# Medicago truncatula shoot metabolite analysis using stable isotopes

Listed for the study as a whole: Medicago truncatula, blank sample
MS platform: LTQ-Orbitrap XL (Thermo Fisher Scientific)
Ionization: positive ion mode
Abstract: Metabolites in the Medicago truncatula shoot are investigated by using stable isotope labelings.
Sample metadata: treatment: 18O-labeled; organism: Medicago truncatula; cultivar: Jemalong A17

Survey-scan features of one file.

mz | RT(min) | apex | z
229.141 | 27.05 | 3.1e5 | -
680.402 | 27.05 | 1.8e5 | -
298.100 | 27.05 | 1.3e5 | -
511.343 | 27.05 | 1.2e5 | -
560.329 | 27.05 | 1.2e5 | -
409.207 | 27.05 | 1.1e5 | -
673.396 | 27.05 | 1.1e5 | -
483.244 | 27.09 | 4.2e5 | 1
569.153 | 27.09 | 1.4e5 | 1
638.271 | 27.09 | 1.3e5 | 2
1243.537 | 27.13 | 6.1e5 | 1
1136.550 | 27.13 | 4.5e5 | 1
1237.587 | 27.13 | 4.2e5 | -
579.239 | 27.13 | 2.9e5 | 2
987.481 | 27.13 | 2.5e5 | 1
811.412 | 27.13 | 2.5e5 | 1
650.768 | 27.13 | 2.2e5 | 2
1233.581 | 27.13 | 2.2e5 | 1
505.226 | 27.13 | 2.0e5 | 1
1101.539 | 27.13 | 1.9e5 | 1
661.359 | 27.13 | 1.9e5 | 1
841.423 | 27.13 | 1.6e5 | 1
649.396 | 27.13 | 1.6e5 | 1
1141.506 | 27.13 | 1.6e5 | 1
1250.608 | 27.13 | 1.6e5 | 1
636.268 | 27.13 | 1.5e5 | 2
1099.535 | 27.13 | 1.4e5 | 1
1231.577 | 27.13 | 1.3e5 | 1
121.057 | 27.13 | 1.3e5 | -
635.266 | 27.13 | 1.2e5 | 2
827.446 | 27.13 | 1.2e5 | -
615.354 | 27.13 | 1.2e5 | -
973.466 | 27.13 | 1.2e5 | 1
921.449 | 27.13 | 1.1e5 | -
781.438 | 27.13 | 1.1e5 | 1
1248.604 | 27.13 | 1.1e5 | 1
500.260 | 27.17 | 4.1e5 | 1
483.233 | 27.17 | 2.7e5 | 1
505.215 | 27.17 | 2.5e5 | 1
438.223 | 27.17 | 2.2e5 | -
1107.523 | 27.17 | 1.2e5 | -
443.178 | 27.17 | 1.2e5 | -
465.222 | 27.21 | 3.1e5 | 1
573.316 | 27.21 | 2.1e5 | 1
261.093 | 27.21 | 1.0e5 | -
567.137 | 27.25 | 4.0e5 | 1
805.186 | 27.25 | 2.9e5 | 1
428.213 | 27.25 | 2.7e5 | -
565.133 | 27.25 | 2.1e5 | -
1087.560 | 27.25 | 2.0e5 | 1
685.311 | 27.25 | 2.0e5 | 1
629.278 | 27.25 | 1.9e5 | 2
1075.533 | 27.25 | 1.8e5 | 1
433.169 | 27.25 | 1.8e5 | -
1236.629 | 27.25 | 1.6e5 | -
1085.555 | 27.25 | 1.6e5 | 1
1219.602 | 27.25 | 1.5e5 | 1
623.265 | 27.25 | 1.4e5 | -
1207.576 | 27.25 | 1.3e5 | -
803.181 | 27.25 | 1.2e5 | 1
1234.624 | 27.25 | 1.1e5 | -
628.276 | 27.25 | 1.1e5 | -
430.217 | 27.25 | 1.1e5 | -
535.122 | 27.29 | 2.9e5 | -
461.200 | 27.29 | 2.5e5 | -
687.315 | 27.29 | 2.5e5 | 1
456.245 | 27.29 | 1.8e5 | -
973.502 | 27.29 | 1.3e5 | -
533.118 | 27.29 | 1.3e5 | -
611.342 | 27.33 | 1.9e5 | 1
542.270 | 27.33 | 1.5e5 | -
516.302 | 27.33 | 1.4e5 | -
777.368 | 27.37 | 2.9e5 | 1
773.171 | 27.37 | 1.9e5 | 1
319.095 | 27.37 | 1.9e5 | -
775.364 | 27.37 | 1.0e5 | -
500.271 | 27.41 | 3.8e5 | 1
885.362 | 27.41 | 2.6e5 | 1
505.226 | 27.41 | 2.1e5 | -
262.101 | 27.41 | 1.6e5 | -
113.096 | 27.41 | 1.6e5 | -
333.145 | 27.45 | 3.1e5 | -
974.497 | 27.45 | 3.0e5 | 1
979.452 | 27.45 | 1.3e5 | -
301.119 | 27.45 | 1.2e5 | -
665.390 | 27.49 | 2.6e5 | 1
839.480 | 27.49 | 1.3e5 | 1
443.217 | 27.49 | 1.1e5 | -
759.340 | 27.53 | 4.2e5 | 1
752.381 | 27.53 | 3.9e5 | 1
737.359 | 27.53 | 3.4e5 | 1
1120.553 | 27.53 | 2.7e5 | 1
571.241 | 27.53 | 2.5e5 | 2
757.336 | 27.53 | 1.7e5 | -
637.263 | 27.53 | 1.7e5 | 2
1252.597 | 27.53 | 1.4e5 | 1
575.305 | 27.53 | 1.4e5 | -
735.354 | 27.53 | 1.4e5 | -
549.150 | 27.57 | 4.4e5 | 1
811.412 | 27.57 | 3.9e5 | 1
1235.571 | 27.57 | 2.8e5 | 1
122.949 | 27.57 | 1.5e5 | -
1101.538 | 27.61 | 4.5e5 | 1
1099.534 | 27.61 | 3.4e5 | 1
1118.565 | 27.61 | 3.4e5 | -
661.359 | 27.61 | 3.3e5 | 1
969.496 | 27.61 | 2.9e5 | 1
649.396 | 27.61 | 2.5e5 | 1
615.354 | 27.61 | 2.4e5 | -
1108.487 | 27.61 | 2.4e5 | 2
1116.561 | 27.61 | 2.3e5 | 1
121.057 | 27.61 | 2.2e5 | -
967.492 | 27.61 | 2.0e5 | 1
781.438 | 27.61 | 1.9e5 | 1
465.349 | 27.61 | 1.9e5 | 1
515.363 | 27.61 | 1.8e5 | 1
1097.531 | 27.61 | 1.8e5 | 1
921.449 | 27.61 | 1.7e5 | 1
570.246 | 27.61 | 1.6e5 | 2
837.454 | 27.61 | 1.5e5 | 1
513.359 | 27.61 | 1.5e5 | 1
691.395 | 27.61 | 1.5e5 | 1
590.760 | 27.61 | 1.4e5 | 2
789.407 | 27.61 | 1.3e5 | 1
1123.521 | 27.61 | 1.3e5 | 1
835.449 | 27.61 | 1.3e5 | 1
121.169 | 27.61 | 1.2e5 | -
463.345 | 27.61 | 1.2e5 | 1
913.481 | 27.61 | 1.2e5 | 1
1114.556 | 27.61 | 1.1e5 | 1
965.488 | 27.61 | 1.1e5 | -
635.380 | 27.61 | 1.1e5 | 1
511.355 | 27.61 | 1.0e5 | -
504.341 | 27.65 | 5.3e5 | -
633.364 | 27.65 | 2.2e5 | 1
541.121 | 27.65 | 1.6e5 | -
651.411 | 27.65 | 1.5e5 | -
1131.523 | 27.65 | 1.4e5 | -
805.186 | 27.65 | 1.1e5 | -
485.327 | 27.65 | 1.1e5 | -
858.449 | 27.68 | 6.2e5 | 1
863.405 | 27.68 | 2.7e5 | 1
440.189 | 27.68 | 1.7e5 | 2
563.257 | 27.72 | 1.5e5 | 2
1104.586 | 27.72 | 1.4e5 | 1
1083.551 | 27.72 | 1.1e5 | -
1102.582 | 27.72 | 1.1e5 | -
469.229 | 27.76 | 4.8e5 | 1
486.255 | 27.76 | 4.3e5 | 1
453.222 | 27.76 | 3.1e5 | 1
491.211 | 27.76 | 2.3e5 | 1
211.049 | 27.76 | 2.1e5 | -
710.292 | 27.76 | 2.0e5 | 1
1085.555 | 27.76 | 2.0e5 | 1
1092.560 | 27.76 | 1.9e5 | 1
363.154 | 27.76 | 1.9e5 | -
433.241 | 27.76 | 1.8e5 | 1
397.160 | 27.76 | 1.7e5 | -
223.179 | 27.76 | 1.5e5 | -
379.160 | 27.76 | 1.4e5 | -
255.094 | 27.76 | 1.3e5 | -
562.255 | 27.76 | 1.1e5 | 2
941.459 | 27.76 | 1.1e5 | -
1075.534 | 27.79 | 6.6e5 | 1
1089.549 | 27.79 | 6.1e5 | 1
1119.561 | 27.79 | 2.8e5 | 1
557.244 | 27.79 | 2.0e5 | 2
516.291 | 27.79 | 1.9e5 | -
709.187 | 27.79 | 1.5e5 | -
610.358 | 27.83 | 3.6e5 | 1
613.309 | 27.83 | 1.7e5 | 1
608.354 | 27.83 | 1.2e5 | 1
571.312 | 27.86 | 7.0e5 | 1
615.314 | 27.86 | 4.6e5 | 1
555.306 | 27.86 | 2.3e5 | 1
305.248 | 27.86 | 2.3e5 | 1
1042.427 | 27.86 | 1.3e5 | 1
649.396 | 27.90 | 7.1e5 | 1
633.364 | 27.90 | 6.8e5 | 1
781.438 | 27.90 | 4.8e5 | 1
391.167 | 27.90 | 3.6e5 | 1
635.380 | 27.90 | 3.1e5 | 1
1357.733 | 27.90 | 3.0e5 | 1
106.386 | 27.90 | 2.9e5 | -
1435.703 | 27.90 | 2.6e5 | 2
439.321 | 27.90 | 2.3e5 | 1
331.145 | 27.90 | 2.2e5 | 1
1016.508 | 27.90 | 2.1e5 | 1
696.397 | 27.90 | 2.0e5 | 1
1297.154 | 27.90 | 1.9e5 | -
389.162 | 27.90 | 1.8e5 | -
939.460 | 27.90 | 1.6e5 | 1
106.497 | 27.90 | 1.5e5 | -
643.349 | 27.90 | 1.5e5 | 1
329.141 | 27.90 | 1.4e5 | -
279.108 | 27.90 | 1.4e5 | -
465.349 | 27.90 | 1.1e5 | -
108.389 | 27.90 | 1.1e5 | -
485.327 | 27.93 | 3.6e5 | 1
108.278 | 27.93 | 2.2e5 | -
